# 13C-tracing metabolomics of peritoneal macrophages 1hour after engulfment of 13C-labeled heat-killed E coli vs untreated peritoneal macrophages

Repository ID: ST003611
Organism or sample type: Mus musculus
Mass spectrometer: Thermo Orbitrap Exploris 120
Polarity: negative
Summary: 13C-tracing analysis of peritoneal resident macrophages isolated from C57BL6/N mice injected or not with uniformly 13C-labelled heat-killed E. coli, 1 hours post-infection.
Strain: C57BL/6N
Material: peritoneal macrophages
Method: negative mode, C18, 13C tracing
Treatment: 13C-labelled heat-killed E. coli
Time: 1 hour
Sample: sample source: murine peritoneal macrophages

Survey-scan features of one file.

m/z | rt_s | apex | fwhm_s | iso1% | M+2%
393.313 | 174 | 1.2e5 | 6 | - | -
267.233 | 175 | 6.9e5 | 4 | - | -
332.174 | 175 | 2.2e5 | 9 | - | -
590.339 | 175 | 1.6e5 | 3 | - | -
847.625 | 175 | 1.2e5 | 5 | - | -
558.402 | 175 | 1.1e5 | 5 | - | -
739.534 | 175 | 1.1e5 | 2 | - | -
794.570 | 175 | 1.4e5 | 6 | - | -
702.515 | 175 | 1.4e5 | 7 | - | -
183.066 | 175 | 1.1e5 | 3 | - | -
417.314 | 175 | 1.0e5 | 2 | - | -
536.406 | 175 | 2.1e5 | 7 | - | -
366.222 | 175 | 1.9e5 | 12 | - | -
868.607 | 175 | 1.3e5 | 4 | - | -
460.354 | 175 | 1.3e5 | 4 | - | -
185.046 | 175 | 1.1e5 | 4 | - | -
339.195 | 175 | 1.0e5 | 2 | - | -
301.166 | 175 | 1.0e5 | 4 | - | -
383.317 | 175 | 1.0e5 | 1 | - | -
79.957 | 175 | 1.8e5 | 2 | - | -
351.203 | 175 | 1.5e5 | 14 | - | -
212.979 | 175 | 9.7e4 | 4 | - | -
726.508 | 176 | 2.0e5 | 3 | 61 | -
795.551 | 176 | 1.2e5 | 4 | - | -
353.137 | 176 | 1.1e5 | 7 | - | -
821.567 | 176 | 1.1e5 | 3 | - | -
772.633 | 176 | 2.3e5 | 3 | - | -
249.078 | 176 | 1.5e5 | 9 | - | -
473.367 | 176 | 1.3e5 | 15 | - | -
114.020 | 176 | 1.2e5 | 5 | - | -
505.375 | 176 | 1.0e5 | 8 | - | -
253.217 | 176 | 6.4e5 | 2 | - | -
115.040 | 176 | 3.7e5 | 25 | - | -
770.626 | 176 | 1.9e5 | 3 | - | -
140.986 | 176 | 1.1e5 | 2 | - | -
245.067 | 176 | 1.1e5 | 1 | - | -
769.623 | 176 | 1.0e5 | 2 | - | -
583.513 | 176 | 2.0e5 | 2 | - | -
365.259 | 176 | 1.6e5 | 2 | - | -
299.259 | 176 | 1.1e5 | 3 | - | -
313.238 | 177 | 1.4e5 | 4 | - | -
487.346 | 177 | 1.4e5 | 3 | - | -
173.118 | 177 | 1.3e5 | 5 | - | -
776.579 | 177 | 1.5e5 | 6 | - | -
612.386 | 177 | 1.4e5 | 8 | - | -
315.181 | 177 | 1.3e5 | 5 | - | -
421.226 | 177 | 1.1e5 | 2 | - | -
305.249 | 177 | 5.8e5 | 2 | 29 | -
178.067 | 177 | 1.4e5 | 3 | - | -
590.339 | 177 | 1.3e5 | 2 | - | -
389.282 | 178 | 2.1e5 | 7 | - | -
389.340 | 178 | 1.4e5 | 5 | - | -
295.137 | 178 | 1.0e5 | 7 | - | -
808.513 | 178 | 9.8e4 | 4 | - | -
282.283 | 178 | 8.6e5 | 2 | - | -
612.579 | 178 | 2.2e5 | 1 | - | -
257.176 | 178 | 1.5e5 | 23 | - | -
103.004 | 178 | 1.2e5 | 4 | - | -
641.573 | 178 | 1.0e5 | 3 | - | -
661.560 | 178 | 7.2e5 | 2 | 55 | -
614.586 | 178 | 5.0e5 | 2 | - | -
280.277 | 178 | 3.2e5 | 2 | - | -
367.241 | 178 | 2.9e5 | 2 | - | -
281.280 | 178 | 2.1e5 | 1 | - | -
278.270 | 178 | 1.5e5 | 1 | - | -
222.125 | 178 | 1.5e5 | 12 | - | -
183.012 | 178 | 1.1e5 | 4 | - | -
293.080 | 178 | 9.8e4 | 4 | - | -
283.287 | 178 | 3.2e5 | 2 | - | -
269.212 | 178 | 1.8e5 | 14 | - | -
465.432 | 178 | 1.7e5 | 3 | - | -
79.957 | 178 | 1.6e5 | 3 | - | -
369.267 | 178 | 1.6e5 | 11 | - | -
613.582 | 178 | 1.4e5 | 2 | - | -
113.989 | 178 | 1.2e5 | 7 | - | -
728.524 | 178 | 1.2e5 | 4 | - | -
390.329 | 178 | 1.2e5 | 2 | - | -
294.183 | 178 | 1.1e5 | 10 | - | -
357.192 | 178 | 1.0e5 | 3 | - | -
301.129 | 179 | 1.5e5 | 6 | - | -
752.552 | 179 | 1.4e5 | 4 | - | -
290.776 | 179 | 1.3e5 | 2 | - | -
339.291 | 179 | 1.2e5 | 4 | - | -
153.869 | 179 | 1.1e5 | 2 | - | -
804.612 | 179 | 9.6e4 | 3 | - | -
872.574 | 179 | 1.8e5 | 6 | - | -
98.025 | 179 | 1.4e5 | 16 | - | -
489.362 | 179 | 1.2e5 | 4 | - | -
182.010 | 179 | 1.1e5 | 6 | - | -
305.216 | 179 | 9.5e4 | 2 | - | -
80.917 | 180 | 1.0e6 | 4 | - | -
403.264 | 180 | 1.1e5 | 2 | - | -
97.328 | 180 | 3.0e5 | 4 | - | -
871.571 | 180 | 2.9e5 | 4 | - | -
213.186 | 180 | 1.3e5 | 3 | - | -
227.165 | 180 | 1.0e5 | 2 | - | -
341.270 | 180 | 5.1e5 | 2 | - | -
353.200 | 180 | 1.9e5 | 7 | - | -
155.071 | 180 | 1.6e5 | 7 | - | -
487.346 | 180 | 1.1e5 | 4 | - | -
311.157 | 180 | 9.9e4 | 3 | - | -
788.524 | 180 | 9.6e4 | 2 | - | -
160.938 | 181 | 1.5e5 | 2 | - | -
227.129 | 181 | 1.3e5 | 23 | - | -
80.280 | 181 | 1.1e5 | 18 | - | -
240.077 | 181 | 1.1e5 | 4 | - | -
799.540 | 181 | 1.6e5 | 3 | - | -
127.076 | 181 | 1.3e5 | 6 | - | -
140.986 | 181 | 1.2e5 | 4 | - | -
283.137 | 181 | 1.1e5 | 6 | - | -
450.297 | 181 | 1.1e5 | 5 | - | -
793.579 | 181 | 1.0e5 | 3 | - | -
175.061 | 181 | 1.0e5 | 7 | - | -
797.534 | 181 | 1.1e6 | 4 | - | -
341.207 | 181 | 1.9e5 | 3 | - | -
306.201 | 181 | 1.8e5 | 4 | - | -
315.145 | 181 | 1.3e5 | 13 | - | -
795.551 | 181 | 1.2e5 | 4 | - | -
185.075 | 181 | 1.6e5 | 5 | - | -
212.979 | 181 | 1.3e5 | 2 | - | -
313.239 | 181 | 1.2e5 | 8 | - | -
185.155 | 181 | 1.2e5 | 8 | - | -
235.112 | 181 | 1.1e5 | 2 | - | -
279.233 | 181 | 9.9e4 | 2 | - | -
755.527 | 181 | 9.6e4 | 3 | - | -
741.508 | 182 | 4.5e5 | 12 | 43 | -
837.547 | 182 | 1.4e5 | 3 | - | -
460.355 | 182 | 1.0e5 | 2 | - | -
391.290 | 182 | 9.5e4 | 2 | - | -
798.537 | 182 | 4.4e5 | 5 | - | -
677.449 | 182 | 1.2e5 | 2 | - | -
134.047 | 182 | 1.1e5 | 4 | - | -
731.437 | 182 | 9.6e4 | 2 | - | -
305.197 | 182 | 9.3e5 | 22 | - | -
647.466 | 182 | 1.3e5 | 10 | - | -
820.603 | 182 | 9.8e4 | 3 | - | -
325.167 | 182 | 9.5e4 | 3 | - | -
369.267 | 182 | 1.4e5 | 3 | - | -
804.576 | 182 | 1.0e5 | 5 | - | -
159.066 | 183 | 8.7e5 | 5 | - | -
351.203 | 183 | 1.4e5 | 6 | - | -
515.282 | 183 | 1.3e5 | 3 | - | -
116.932 | 183 | 1.3e5 | 2 | - | -
185.046 | 183 | 1.3e5 | 3 | - | -
597.350 | 183 | 9.6e4 | 8 | - | -
793.534 | 183 | 9.9e4 | 2 | - | -
311.296 | 184 | 9.1e5 | 4 | 20 | -
199.098 | 184 | 2.1e5 | 6 | - | -
135.971 | 184 | 5.2e5 | 58 | - | -
369.259 | 184 | 3.0e5 | 6 | - | -
242.176 | 184 | 2.6e5 | 3 | - | -
557.497 | 184 | 2.1e5 | 4 | - | -
481.331 | 184 | 1.7e5 | 5 | - | -
409.163 | 184 | 1.5e5 | 7 | - | -
369.301 | 184 | 1.2e5 | 11 | - | -
315.181 | 184 | 1.1e5 | 6 | - | -
285.098 | 184 | 1.1e5 | 4 | - | -
331.140 | 184 | 9.5e4 | 6 | - | -
561.438 | 184 | 7.7e5 | 3 | 38 | -
337.236 | 184 | 5.8e5 | 3 | - | -
485.271 | 184 | 5.5e5 | 53 | 35 | -
533.455 | 184 | 4.2e5 | 2 | - | -
270.283 | 184 | 2.7e5 | 2 | - | -
114.020 | 184 | 1.9e5 | 6 | - | -
317.251 | 184 | 1.8e5 | 2 | - | -
146.383 | 184 | 1.3e5 | 2 | - | -
235.112 | 184 | 1.3e5 | 2 | - | -
367.153 | 184 | 1.1e5 | 2 | - | -
395.184 | 184 | 1.1e5 | 2 | - | -
112.015 | 184 | 1.1e5 | 4 | - | -
295.138 | 184 | 1.0e5 | 4 | - | -
96.009 | 184 | 9.7e4 | 3 | - | -
301.238 | 184 | 7.3e5 | 2 | - | -
355.158 | 184 | 5.2e5 | 1 | - | -
269.280 | 184 | 5.0e5 | 2 | - | -
663.506 | 184 | 2.4e5 | 3 | - | -
641.591 | 184 | 1.4e5 | 4 | - | -
639.415 | 184 | 1.4e5 | 2 | - | -
241.145 | 184 | 1.3e5 | 9 | - | -
295.096 | 184 | 1.3e5 | 3 | - | -
183.012 | 184 | 1.3e5 | 3 | - | -
174.049 | 184 | 1.1e5 | 4 | - | -
291.210 | 185 | 1.0e6 | 2 | 22 | 47
78.919 | 185 | 9.2e5 | 12 | - | -
495.318 | 185 | 8.1e5 | 3 | 35 | -
441.263 | 185 | 5.3e5 | 6 | - | -
65.170 | 185 | 5.3e5 | 3 | - | -
613.560 | 185 | 3.9e5 | 25 | - | -
588.528 | 185 | 3.7e5 | 2 | - | -
897.813 | 185 | 2.8e5 | 3 | 82 | -
429.213 | 185 | 2.8e5 | 2 | - | -
287.114 | 185 | 2.3e5 | 5 | - | -
393.296 | 185 | 2.3e5 | 35 | - | -
601.582 | 185 | 1.9e5 | 2 | - | -
313.192 | 185 | 1.9e5 | 1 | - | -
271.119 | 185 | 1.9e5 | 4 | - | -
661.526 | 185 | 1.7e5 | 2 | - | -
353.137 | 185 | 1.7e5 | 5 | - | -
468.282 | 185 | 1.6e5 | 11 | - | -
725.617 | 185 | 1.2e5 | 4 | - | -
